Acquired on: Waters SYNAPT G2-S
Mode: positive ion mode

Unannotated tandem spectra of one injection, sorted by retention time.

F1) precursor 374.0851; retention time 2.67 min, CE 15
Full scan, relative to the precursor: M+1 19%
strong (>30%): 374.088
medium (5-30%): 120.974 137.098 138.001 139.993 157.065 157.826 158.058 179.227 180.975 188.816 196.016 197.116 227.865 228.919 237.095 239.981 240.061 258.063 295.097 297.982 303.238 328.086 340.819 342.657 343.880 356.069 357.949

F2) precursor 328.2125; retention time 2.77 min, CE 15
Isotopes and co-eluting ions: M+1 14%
strong (>30%): 209.874 227.885
medium (5-30%): 105.069 107.090 109.104 116.998 136.051 142.078 155.069 164.096 167.085 173.973 198.983 209.882 211.872 214.005 217.845 229.867 229.940 245.053 245.898 247.828 249.000 249.103 251.123 289.142 289.361 312.162

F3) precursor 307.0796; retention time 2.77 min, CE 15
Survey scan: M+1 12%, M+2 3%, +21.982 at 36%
strong (>30%): 209.876 227.884 250.904
medium (5-30%): 107.971 111.894 131.086 132.973 133.983 137.963 146.046 151.008 167.011 168.923 183.018 186.992 195.072 207.881 210.878 212.857 221.061 239.870 247.107 250.897 290.977 292.179
weak (<5%): 153.961 204.090 239.839

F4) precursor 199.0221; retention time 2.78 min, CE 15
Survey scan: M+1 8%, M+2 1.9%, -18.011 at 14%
strong (>30%): 101.964 115.053 117.057 118.922 119.919 138.965 141.068 142.074 151.058 152.064 153.059 158.101 158.976 183.119 184.086

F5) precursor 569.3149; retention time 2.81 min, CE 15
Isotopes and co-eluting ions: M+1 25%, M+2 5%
strong (>30%): 569.315

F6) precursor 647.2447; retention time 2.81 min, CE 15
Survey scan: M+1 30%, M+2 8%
strong (>30%): 471.213
medium (5-30%): 100.076 169.134 177.055 205.047 205.052 472.217 647.246
weak (<5%): 262.110 303.135 372.146 405.051 412.179 444.292 472.341 473.223

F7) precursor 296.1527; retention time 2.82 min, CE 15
strong (>30%): 112.991 120.997 132.904 135.998 139.007 145.018 149.924 157.990 170.094 181.095 195.036 196.042 210.080 238.052 282.073
medium (5-30%): 115.054 131.017 132.929 136.016 151.011 167.088 206.084 213.044 213.119 226.045 251.048 257.063 267.080

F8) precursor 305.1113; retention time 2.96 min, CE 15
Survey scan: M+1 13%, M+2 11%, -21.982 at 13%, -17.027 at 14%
strong (>30%): 147.012 147.981 147.985 163.006 209.874
medium (5-30%): 109.969 110.978 112.923 135.984 154.017 165.997 173.071 180.070 183.071 188.036 192.068 198.077 208.261 224.060 225.077 226.968 226.975 232.888 234.736 235.060 236.746 281.836 305.110

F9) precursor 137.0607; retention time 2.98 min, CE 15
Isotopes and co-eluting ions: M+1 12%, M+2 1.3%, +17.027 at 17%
strong (>30%): 117.073

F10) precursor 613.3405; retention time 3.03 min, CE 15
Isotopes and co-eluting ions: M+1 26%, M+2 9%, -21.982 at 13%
strong (>30%): 613.340
weak (<5%): 276.162

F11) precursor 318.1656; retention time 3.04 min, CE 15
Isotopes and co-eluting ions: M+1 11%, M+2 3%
strong (>30%): 100.932 107.086 129.074 131.047 132.054 132.068 142.037 161.098 168.929 170.026 173.077 178.028 189.007 192.995 195.087 196.077 199.110 200.080 201.023 202.982 226.130 227.067 227.137 236.884 237.047 269.192 278.036 301.153

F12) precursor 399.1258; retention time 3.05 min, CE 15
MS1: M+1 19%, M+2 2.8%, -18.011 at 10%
strong (>30%): 148.057 181.085 223.096 384.462
medium (5-30%): 107.049 123.043 126.977 151.051 151.073 152.065 152.906 154.004 155.073 168.033 176.901 177.136 182.063 185.005 227.065 227.166 239.861 285.859 289.105 309.004 347.998 377.063 384.151 393.175

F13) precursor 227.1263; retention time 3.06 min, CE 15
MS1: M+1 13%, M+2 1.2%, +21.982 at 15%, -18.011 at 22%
strong (>30%): 103.055 114.057 128.063 130.067 132.905 140.918 140.936 148.912 149.909 152.923 172.927 173.975 183.092 187.045 190.936 198.053 199.076 202.828
medium (5-30%): 130.925 150.909 150.917 152.059 184.100

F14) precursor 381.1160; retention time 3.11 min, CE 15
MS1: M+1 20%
strong (>30%): 207.101
medium (5-30%): 110.977 131.089 140.068 143.084 145.104 168.902 177.056 181.059 185.093 191.157 193.054 195.120 199.019 207.070 209.109 210.154 213.970 221.105 223.098 243.048 247.034 259.035 263.055 334.310 365.123 365.234 381.116

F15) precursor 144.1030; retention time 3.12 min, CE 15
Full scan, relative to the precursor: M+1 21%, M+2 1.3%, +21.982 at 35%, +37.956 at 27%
strong (>30%): 144.105
medium (5-30%): 126.037 129.071 130.075

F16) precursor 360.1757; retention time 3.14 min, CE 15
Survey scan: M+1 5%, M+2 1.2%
strong (>30%): 360.171
medium (5-30%): 111.116 126.955 128.987 134.993 149.026 161.028 187.955 201.006 201.125 206.142 206.898 213.762 225.087 226.133 227.902 231.030 235.924 238.174 244.054 269.252 279.940 289.190 290.193 290.802 292.145 335.400 349.822

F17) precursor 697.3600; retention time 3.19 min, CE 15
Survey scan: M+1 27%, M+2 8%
strong (>30%): 697.362
medium (5-30%): 131.085 148.116 166.088 172.000 183.048 187.114 202.084 203.078 268.125 269.114 284.025 288.124 292.018 310.116 366.214 367.172 368.142 382.963 399.161 403.025 409.046 428.152 437.949 499.186 631.215 635.087 667.349

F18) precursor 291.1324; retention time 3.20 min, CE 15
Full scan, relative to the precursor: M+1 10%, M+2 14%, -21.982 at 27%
strong (>30%): 105.002 109.901 113.042 119.087 123.053 147.083 151.126 152.034 152.063 156.996 159.010 167.919 188.036 189.050 189.074 190.982 197.064 204.862 205.926 212.880 222.996 227.068 234.990 237.056 247.299 255.106 272.011 274.113

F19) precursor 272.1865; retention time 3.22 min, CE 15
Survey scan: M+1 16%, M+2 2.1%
strong (>30%): 109.106 115.009 124.005 128.077 144.102 150.915 162.015 162.907 164.018 164.924 167.919 169.022 192.956 200.887 247.772 272.184
medium (5-30%): 102.048 111.080 129.089 132.904 135.867 143.084 177.028 187.976 195.978 200.955 212.005 242.062

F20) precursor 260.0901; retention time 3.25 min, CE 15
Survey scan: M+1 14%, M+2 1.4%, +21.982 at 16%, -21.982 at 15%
strong (>30%): 111.977 112.116 118.072 122.973 132.998 135.113 136.931 138.966 155.017 158.072 158.086 164.107 169.873 172.085 175.990 179.106 181.021 187.028 191.078 193.056 204.043 204.928 205.090 206.053 217.121 220.036 229.049 251.021

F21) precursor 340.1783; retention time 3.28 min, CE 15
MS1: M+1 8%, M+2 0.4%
strong (>30%): 120.090 127.083 132.955 133.104 164.030 180.077 194.933 261.079 289.128 291.104 309.295 309.328 340.178
medium (5-30%): 104.954 110.974 118.922 125.034 174.152 198.025 231.140 237.079 245.300 293.703 296.829 316.791 324.103 329.189 329.843

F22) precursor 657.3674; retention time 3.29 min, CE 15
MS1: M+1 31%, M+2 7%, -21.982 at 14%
strong (>30%): 657.367
weak (<5%): 656.345

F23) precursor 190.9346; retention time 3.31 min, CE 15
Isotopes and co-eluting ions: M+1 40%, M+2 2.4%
strong (>30%): 103.053 105.070 107.050 112.957 113.952 119.090 121.067 131.086 132.906 134.030 134.897 135.048 147.047 147.083 151.054 156.045 160.125 189.074
medium (5-30%): 120.084 122.957 149.087

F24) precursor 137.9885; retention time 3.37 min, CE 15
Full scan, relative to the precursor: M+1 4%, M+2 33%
strong (>30%): 109.101

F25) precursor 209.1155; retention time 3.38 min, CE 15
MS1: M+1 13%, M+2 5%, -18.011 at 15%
strong (>30%): 104.957 115.053 132.904 134.901 140.972 143.920 150.916 151.902 165.072 165.131 166.915 169.903 204.830
medium (5-30%): 128.965 133.906 133.950 142.177 149.904 150.906 167.033 185.927 196.113 205.110

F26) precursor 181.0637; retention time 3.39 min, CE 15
strong (>30%): 100.956 128.062 133.991 140.050 149.965 152.056 157.084 166.080 179.086
medium (5-30%): 100.960

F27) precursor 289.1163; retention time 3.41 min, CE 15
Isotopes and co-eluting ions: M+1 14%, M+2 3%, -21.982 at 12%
strong (>30%): 144.961 201.100
medium (5-30%): 117.140 126.022 136.025 149.026 149.910 151.063 162.816 170.025 174.832 181.062 181.864 200.986 210.782 215.867 219.936 228.962 229.879 230.752 240.035 243.081 243.834 247.106 261.933 265.864 283.966 284.346

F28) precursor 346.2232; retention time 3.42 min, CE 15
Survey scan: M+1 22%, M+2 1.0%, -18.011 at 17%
strong (>30%): 144.103 150.914 153.074 163.011 189.112 190.787 196.185 197.049 204.834 209.874 212.875 222.051 236.078 237.075 243.078 245.892 258.867 267.880 268.177 270.873 276.884 291.167 293.821 296.893 305.014 322.083 322.774 324.270

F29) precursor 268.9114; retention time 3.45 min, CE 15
strong (>30%): 105.067 107.050 121.102 128.073 129.067 131.051 132.009 132.907 139.021 145.105 149.098 150.917 152.065 155.861 157.082 160.987 162.839 181.074 182.940 185.060 187.040 192.871 195.093 203.002 210.113 211.113 213.000 252.863

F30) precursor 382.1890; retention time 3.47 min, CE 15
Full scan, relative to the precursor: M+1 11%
strong (>30%): 120.914 145.103 158.072 173.975 180.896 192.996 201.005 206.002 206.973 207.101 207.942 216.143 218.076 247.278 247.884 284.028 302.356 305.137 319.652 319.774 321.386 334.068 346.359 348.736 353.084 365.453 365.714 368.154
